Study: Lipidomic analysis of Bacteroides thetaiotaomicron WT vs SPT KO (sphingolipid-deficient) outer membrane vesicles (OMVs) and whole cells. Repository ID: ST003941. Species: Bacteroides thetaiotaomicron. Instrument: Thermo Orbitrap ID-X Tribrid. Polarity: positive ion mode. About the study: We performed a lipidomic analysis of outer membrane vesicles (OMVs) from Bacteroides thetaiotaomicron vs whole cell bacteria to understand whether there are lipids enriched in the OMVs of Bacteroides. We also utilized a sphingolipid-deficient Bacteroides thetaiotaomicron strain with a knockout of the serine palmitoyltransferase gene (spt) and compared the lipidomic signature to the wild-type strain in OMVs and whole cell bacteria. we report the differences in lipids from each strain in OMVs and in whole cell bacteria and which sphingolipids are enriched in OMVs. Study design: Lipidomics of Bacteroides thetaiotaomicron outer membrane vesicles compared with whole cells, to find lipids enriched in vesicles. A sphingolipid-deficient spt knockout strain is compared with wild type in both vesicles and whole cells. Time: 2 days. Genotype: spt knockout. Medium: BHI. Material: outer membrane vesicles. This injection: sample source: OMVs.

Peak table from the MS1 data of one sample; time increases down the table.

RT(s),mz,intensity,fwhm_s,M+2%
775,232.928,1.0e5,2,-
775,751.770,4.7e4,8,-
776,434.335,9.1e4,84,-
776,272.295,7.0e4,75,-
776,677.786,5.9e4,6,-
776,622.800,5.2e4,4,-
777,709.803,5.4e4,12,-
777,832.743,4.7e4,4,-
777,231.908,6.2e4,93,-
777,426.856,4.7e4,20,-
777,1257.957,6.8e4,20,-
777,449.886,5.6e4,52,-
778,709.781,6.1e4,12,-
778,573.828,8.6e4,5,-
778,634.811,6.6e4,6,-
778,926.728,5.9e4,8,-
778,558.868,5.6e4,68,-
778,360.923,4.8e4,5,-
778,525.872,4.7e4,18,-
779,476.865,1.2e5,92,-
779,586.831,8.3e4,3,-
779,366.881,5.5e4,11,-
779,687.797,4.7e4,5,-
780,1258.960,6.6e4,10,-
780,695.786,5.1e4,23,-
780,920.711,5.0e4,4,-
780,514.844,4.8e4,5,-
780,232.928,1.2e5,4,-
780,743.775,5.9e4,23,-
780,601.799,5.1e4,10,-
780,833.745,4.8e4,12,-
780,604.817,5.5e4,28,-
781,565.828,5.8e4,52,-
781,570.823,5.8e4,11,-
781,202.934,1.3e5,166,-
782,457.272,1.9e5,137,-
782,547.827,6.0e4,10,-
782,615.815,5.1e4,8,-
782,528.857,5.0e4,34,-
783,324.952,2.2e5,133,-
783,498.859,5.0e4,3,-
783,863.742,5.0e4,5,-
783,813.764,4.9e4,9,-
783,864.708,4.8e4,7,-
783,534.858,4.7e4,9,-
783,511.836,7.4e4,6,-
784,243.952,8.0e4,96,-
784,680.828,5.8e4,56,-
784,622.801,5.2e4,6,-
784,892.731,4.7e4,9,-
784,638.309,5.7e4,4,-
784,611.812,4.9e4,13,-
784,549.842,4.7e4,4,-
784,550.870,7.9e4,148,-
784,625.827,5.4e4,15,-
784,810.786,5.4e4,16,-
785,758.776,5.7e4,4,-
785,485.857,5.6e4,7,-
785,514.844,5.5e4,17,-
785,694.785,5.3e4,11,-
785,327.078,5.2e4,13,-
785,634.797,5.2e4,14,-
786,232.928,1.4e5,5,-
786,379.927,4.7e4,18,-
786,939.835,8.3e4,9,-
786,934.880,7.2e4,7,-
786,381.298,6.8e4,58,-
786,532.831,6.2e4,4,-
786,248.966,1.1e5,134,-
786,689.770,5.2e4,21,-
787,469.329,1.1e5,119,-
787,774.761,5.8e4,22,-
787,795.754,5.5e4,5,-
787,733.784,5.5e4,11,-
787,427.282,5.4e4,13,-
787,559.846,5.0e4,2,-
787,672.804,4.9e4,5,-
787,766.771,4.8e4,4,-
787,568.871,4.7e4,11,-
787,232.928,1.3e5,2,-
787,685.803,5.4e4,3,-
788,367.883,6.8e4,98,-
788,927.835,6.2e4,6,-
788,564.827,5.1e4,28,-
788,292.877,4.9e4,7,-
788,549.829,6.4e4,14,-
788,965.851,5.1e4,4,-
788,594.800,4.9e4,5,-
789,627.799,7.4e4,30,-
789,833.746,6.7e4,3,-
789,717.776,6.2e4,8,-
789,547.827,5.7e4,3,-
789,974.682,4.9e4,4,-
789,256.965,1.9e5,137,-
789,457.885,6.3e4,92,-
789,708.803,6.1e4,4,-
789,839.739,4.9e4,6,-
790,922.880,4.7e4,6,-
790,683.782,5.7e4,4,-
790,390.885,5.0e4,7,-
